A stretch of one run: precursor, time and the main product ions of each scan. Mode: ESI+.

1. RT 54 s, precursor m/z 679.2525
(167.058, 32)
(221.016, 27)
(337.038, 77)
(337.102, 602)
(338.123, 96)
(338.798, 21)
(339.109, 34)
(359.007, 29)
(364.727, 32)
(364.935, 29)
(364.971, 36)
(365.005, 29)
(365.036, 32)
(365.135, 999)
(366.138, 331)
(367.144, 45)
(378.293, 21)
(389.942, 23)
(408.135, 24)
(481.132, 38)
(485.117, 31)
(498.864, 21)
(598.927, 30)
(636.352, 55)

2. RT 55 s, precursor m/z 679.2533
(157.090, 24)
(163.069, 33)
(164.072, 33)
(243.103, 68)
(326.069, 43)
(335.187, 32)
(336.046, 33)
(336.982, 20)
(337.105, 647)
(337.738, 23)
(337.978, 20)
(338.089, 96)
(339.079, 27)
(353.189, 34)
(365.012, 29)
(365.138, 999)
(366.136, 243)
(367.133, 49)
(367.155, 54)
(389.140, 39)
(535.275, 26)
(594.940, 46)

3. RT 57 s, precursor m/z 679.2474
(149.044, 25)
(165.087, 22)
(189.043, 25)
(208.018, 25)
(261.130, 23)
(337.004, 25)
(337.105, 443)
(338.108, 123)
(365.138, 999)
(366.139, 219)
(447.969, 22)
(477.152, 20)

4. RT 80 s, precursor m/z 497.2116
(187.004, 142)
(259.281, 46)
(261.120, 103)
(262.103, 103)
(315.031, 98)
(335.174, 82)
(337.027, 82)
(337.091, 999)
(338.113, 610)
(365.149, 129)
(371.145, 95)

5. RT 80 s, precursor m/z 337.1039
(237.063, 689)
(261.222, 526)
(264.962, 689)
(277.051, 999)
(314.141, 540)
(332.694, 405)

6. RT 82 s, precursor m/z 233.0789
(229.222, 76)
(233.080, 999)

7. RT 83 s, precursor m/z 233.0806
(164.925, 194)
(233.081, 999)

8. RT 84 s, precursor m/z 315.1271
(105.030, 238)
(108.974, 29)
(147.057, 97)
(148.995, 87)
(149.060, 999)
(150.066, 304)
(157.085, 201)
(183.099, 67)
(199.068, 57)

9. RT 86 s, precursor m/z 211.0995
(105.033, 134)
(149.058, 999)
(150.053, 64)
(167.074, 199)
(193.115, 50)
(194.948, 109)

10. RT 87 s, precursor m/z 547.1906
(139.185, 43)
(233.020, 114)
(233.050, 167)
(234.090, 122)
(252.965, 107)
(267.045, 112)
(337.102, 999)
(338.110, 558)
(366.063, 86)
(387.139, 126)
(514.153, 60)

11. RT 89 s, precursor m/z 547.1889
(183.053, 95)
(197.026, 63)
(217.081, 75)
(233.023, 94)
(233.077, 139)
(234.077, 69)
(251.018, 97)
(269.130, 75)
(336.968, 49)
(337.107, 999)
(337.286, 66)
(338.106, 196)
(339.109, 78)
(376.875, 28)
(393.163, 81)
(407.062, 72)
(465.993, 30)
(500.248, 28)
(531.448, 28)
(540.451, 30)

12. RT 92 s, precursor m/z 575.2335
(183.104, 147)
(233.079, 116)
(261.116, 283)
(262.034, 69)
(262.076, 62)
(262.103, 116)
(265.138, 143)
(337.101, 999)
(338.118, 29)
(365.064, 74)
(365.138, 734)
(366.141, 281)
(417.150, 94)
(420.164, 58)

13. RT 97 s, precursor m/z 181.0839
(125.061, 105)
(181.085, 999)

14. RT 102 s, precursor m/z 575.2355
(233.076, 52)
(237.992, 61)
(259.106, 62)
(261.112, 332)
(262.090, 58)
(262.117, 83)
(295.016, 71)
(333.859, 28)
(335.196, 37)
(337.009, 117)
(337.056, 57)
(337.099, 707)
(338.082, 78)
(338.118, 93)
(365.071, 75)
(365.130, 999)
(366.077, 83)
(366.135, 164)
(573.182, 75)

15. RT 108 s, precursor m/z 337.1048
(161.953, 360)
(181.084, 999)
(278.078, 360)

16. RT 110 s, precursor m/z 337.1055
(331.187, 57)
(337.107, 999)

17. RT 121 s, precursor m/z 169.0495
(141.056, 137)
(151.065, 37)
(169.047, 999)

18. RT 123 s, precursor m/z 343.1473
(105.026, 104)
(163.037, 179)
(163.076, 999)
(171.097, 60)
(182.046, 50)
(246.794, 38)
(309.212, 125)
(313.098, 83)
(325.097, 73)
(341.064, 46)

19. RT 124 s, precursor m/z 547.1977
(232.999, 42)
(233.078, 118)
(234.077, 57)
(261.154, 32)
(272.143, 21)
(327.379, 33)
(336.201, 33)
(337.103, 999)
(337.269, 31)
(338.059, 51)
(338.108, 145)
(358.111, 23)
(367.080, 28)
(367.136, 22)
(372.106, 29)
(389.057, 30)
(401.110, 46)
(407.044, 34)
(454.124, 34)
(503.231, 44)
(544.177, 21)

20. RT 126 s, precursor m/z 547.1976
(163.014, 27)
(233.085, 134)
(234.078, 76)
(247.091, 33)
(297.998, 31)
(311.061, 28)
(329.110, 20)
(333.208, 30)
(336.997, 25)
(337.051, 89)
(337.103, 999)
(338.100, 156)
(348.112, 34)
(367.103, 29)
(389.079, 35)
(517.790, 27)
(531.188, 22)
(545.152, 43)

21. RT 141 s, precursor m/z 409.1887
(163.068, 84)
(209.086, 115)
(215.065, 88)
(241.143, 201)
(251.141, 95)
(286.104, 58)
(339.049, 127)
(339.192, 70)
(339.224, 86)
(340.710, 29)
(365.283, 90)
(366.148, 140)
(391.204, 88)
(392.182, 70)
(407.106, 105)
(407.140, 53)
(409.187, 999)

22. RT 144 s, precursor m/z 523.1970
(151.111, 124)
(195.102, 97)
(209.080, 229)
(220.101, 182)
(225.132, 129)
(229.046, 90)
(246.094, 113)
(247.086, 105)
(249.150, 87)
(252.133, 79)
(265.086, 63)
(265.107, 113)
(279.108, 221)
(283.153, 192)
(285.059, 74)
(289.105, 66)
(295.089, 66)
(296.112, 100)
(313.111, 100)
(332.114, 179)
(333.103, 50)
(336.911, 113)
(337.018, 161)
(337.100, 999)
(337.154, 127)
(338.080, 169)
(338.107, 640)
(339.111, 84)
(365.077, 103)
(365.121, 208)
(452.154, 100)
(487.174, 82)
(502.137, 105)
(504.061, 129)
(507.499, 82)
(521.115, 103)

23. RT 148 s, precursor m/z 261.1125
(172.200, 268)
(195.101, 492)
(225.116, 999)

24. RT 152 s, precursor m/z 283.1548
(93.068, 827)
(121.100, 999)
(157.087, 858)
(177.081, 765)
(177.164, 765)
(195.167, 640)
(243.031, 531)
(247.225, 655)
(265.144, 983)
(266.174, 609)

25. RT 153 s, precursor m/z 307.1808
(160.977, 38)
(165.091, 999)
(166.033, 20)
(166.084, 54)
(182.995, 55)
(191.073, 51)
(204.055, 21)
(253.113, 50)
(285.175, 33)
(289.242, 49)
(296.012, 52)

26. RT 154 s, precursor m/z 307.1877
(163.043, 229)
(165.088, 999)
(220.060, 218)
(242.012, 122)
(265.091, 158)
(275.303, 64)
(290.142, 247)
(303.052, 104)
(304.976, 140)
(307.187, 218)

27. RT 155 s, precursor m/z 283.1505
(85.094, 376)
(105.028, 453)
(125.059, 333)
(141.013, 342)
(153.101, 427)
(193.124, 342)
(219.137, 290)
(231.145, 376)
(241.018, 290)
(246.073, 418)
(247.242, 512)
(248.263, 410)
(249.155, 316)
(265.107, 606)
(265.144, 999)
(265.191, 470)
(266.112, 563)
(267.113, 453)
(281.083, 427)
(281.141, 376)

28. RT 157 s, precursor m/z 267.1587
(99.036, 468)
(167.067, 443)
(182.054, 362)
(187.083, 131)
(191.119, 256)
(203.136, 493)
(206.066, 262)
(207.129, 237)
(209.118, 212)
(223.103, 281)
(231.131, 350)
(233.085, 449)
(245.069, 175)
(248.130, 406)
(249.123, 999)
(250.121, 387)
(257.245, 325)

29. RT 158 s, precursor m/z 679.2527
(237.147, 25)
(336.990, 30)
(337.026, 27)
(337.107, 527)
(338.106, 126)
(339.102, 47)
(339.149, 22)
(364.995, 22)
(365.032, 26)
(365.136, 999)
(366.139, 251)
(367.129, 44)
(381.178, 21)

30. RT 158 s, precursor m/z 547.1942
(81.035, 51)
(149.066, 36)
(181.041, 53)
(181.064, 46)
(187.116, 31)
(189.003, 51)
(195.013, 31)
(199.032, 54)
(231.050, 99)
(233.075, 147)
(234.080, 34)
(271.111, 48)
(283.086, 38)
(305.134, 39)
(308.112, 37)
(314.148, 37)
(337.008, 58)
(337.062, 139)
(337.104, 999)
(337.949, 38)
(338.107, 279)
(339.106, 106)
(339.995, 51)
(348.069, 40)
(365.101, 71)
(366.144, 44)
(372.162, 64)
(373.110, 51)
(375.062, 34)
(375.155, 46)
(375.175, 47)
(376.154, 35)
(387.132, 36)
(545.055, 34)
(545.150, 34)
(545.277, 35)

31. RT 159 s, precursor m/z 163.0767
(147.052, 105)
(163.077, 999)

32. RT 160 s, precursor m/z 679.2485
(209.024, 34)
(209.154, 30)
(235.092, 26)
(243.089, 34)
(279.094, 21)
(329.042, 23)
(337.054, 35)
(337.104, 690)
(338.057, 24)
(338.105, 101)
(339.145, 38)
(343.075, 34)
(345.132, 22)
(363.116, 29)
(364.983, 36)
(365.054, 45)
(365.133, 999)
(365.663, 30)
(366.056, 38)
(366.139, 318)
(367.137, 49)
(367.198, 24)
(442.098, 23)
(448.173, 21)
(497.166, 21)
(501.251, 20)
(505.166, 37)
(677.283, 24)

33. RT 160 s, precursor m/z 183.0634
(97.064, 378)
(121.104, 372)
(123.046, 999)
(128.165, 110)
(155.067, 518)
(156.072, 402)
(165.151, 262)

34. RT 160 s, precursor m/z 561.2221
(136.093, 237)
(173.121, 183)
(177.089, 146)
(181.047, 325)
(206.032, 237)
(211.133, 196)
(215.120, 92)
(221.050, 212)
(227.131, 200)
(249.115, 79)
(250.045, 129)
(250.091, 212)
(251.063, 258)
(261.113, 283)
(264.986, 300)
(297.121, 183)
(325.206, 270)
(326.148, 179)
(337.066, 475)
(337.102, 999)
(338.011, 129)
(346.105, 266)
(361.115, 191)
(363.167, 191)
(365.077, 179)
(365.120, 179)
(365.387, 83)
(367.797, 75)
(370.078, 212)
(383.078, 175)
(383.144, 187)
(385.162, 383)
(395.134, 83)
(429.076, 104)
(501.062, 300)
(541.165, 212)

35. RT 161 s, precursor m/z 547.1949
(155.099, 31)
(208.839, 41)
(233.084, 137)
(234.094, 32)
(235.077, 31)
(239.122, 28)
(247.058, 22)
(253.036, 29)
(267.025, 32)
(267.092, 22)
(269.091, 26)
(295.130, 24)
(305.100, 30)
(315.053, 28)
(321.116, 24)
(323.171, 36)
(329.128, 21)
(337.064, 181)
(337.107, 999)
(338.100, 167)
(338.165, 41)
(339.142, 24)
(341.090, 21)
(365.112, 31)
(365.148, 49)
(366.137, 23)
(417.099, 25)
(418.994, 25)
(459.050, 20)
(481.277, 21)
(482.256, 25)
(501.172, 31)
(544.140, 28)
(544.248, 20)
(545.194, 52)

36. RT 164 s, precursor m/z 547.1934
(174.973, 34)
(181.043, 29)
(233.077, 125)
(251.076, 30)
(289.093, 33)
(293.128, 29)
(307.176, 21)
(321.101, 30)
(327.071, 21)
(337.103, 999)
(337.955, 36)
(338.026, 53)
(338.109, 264)
(339.115, 42)
(343.048, 30)
(355.141, 23)
(365.131, 80)
(385.177, 20)
(389.092, 23)
(392.206, 27)
(527.005, 21)
(545.196, 41)

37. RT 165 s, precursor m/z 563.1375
(171.135, 249)
(181.049, 254)
(220.025, 249)
(221.030, 357)
(226.054, 279)
(233.133, 217)
(234.071, 228)
(243.103, 212)
(247.067, 191)
(247.161, 197)
(249.102, 347)
(251.149, 305)
(253.146, 176)
(278.038, 295)
(290.093, 124)
(292.138, 337)
(297.033, 259)
(305.102, 191)
(310.032, 249)
(321.114, 310)
(335.106, 197)
(337.050, 331)
(337.092, 616)
(337.116, 999)
(338.086, 259)
(338.114, 585)
(342.064, 150)
(351.146, 331)
(353.256, 249)
(364.972, 264)
(365.056, 579)
(365.147, 398)
(367.140, 140)
(373.168, 207)
(501.128, 212)
(527.165, 155)

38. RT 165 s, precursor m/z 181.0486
(110.038, 137)
(121.102, 159)
(158.973, 93)
(163.086, 95)
(163.146, 102)
(181.047, 999)

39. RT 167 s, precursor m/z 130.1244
(101.053, 125)
(130.124, 999)

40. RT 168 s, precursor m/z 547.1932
(125.093, 28)
(181.052, 30)
(187.083, 23)
(205.001, 28)
(231.059, 38)
(233.024, 40)
(233.066, 85)
(234.019, 32)
(234.074, 46)
(268.052, 27)
(273.111, 25)
(277.184, 29)
(279.134, 23)
(283.174, 27)
(291.128, 31)
(301.152, 34)
(303.126, 25)
(304.240, 37)
(308.079, 32)
(325.142, 41)
(336.771, 38)
(336.938, 26)
(336.982, 25)
(337.025, 55)
(337.100, 999)
(338.093, 164)
(338.115, 217)
(339.107, 76)
(339.146, 36)
(339.165, 36)
(341.109, 26)
(343.101, 28)
(365.132, 28)
(381.057, 23)
(385.137, 30)
(467.145, 34)

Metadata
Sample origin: Homo sapiens
MS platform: maXis
Preparation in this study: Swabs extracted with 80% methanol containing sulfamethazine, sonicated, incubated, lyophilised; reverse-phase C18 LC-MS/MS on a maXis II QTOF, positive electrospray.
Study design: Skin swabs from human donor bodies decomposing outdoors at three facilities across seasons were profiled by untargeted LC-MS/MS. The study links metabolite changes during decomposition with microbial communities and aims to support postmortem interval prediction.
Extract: 80% methanol
Clinical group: deceased
Material: skin swab
Method: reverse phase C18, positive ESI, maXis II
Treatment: decomposition of donor body outdoors
Title: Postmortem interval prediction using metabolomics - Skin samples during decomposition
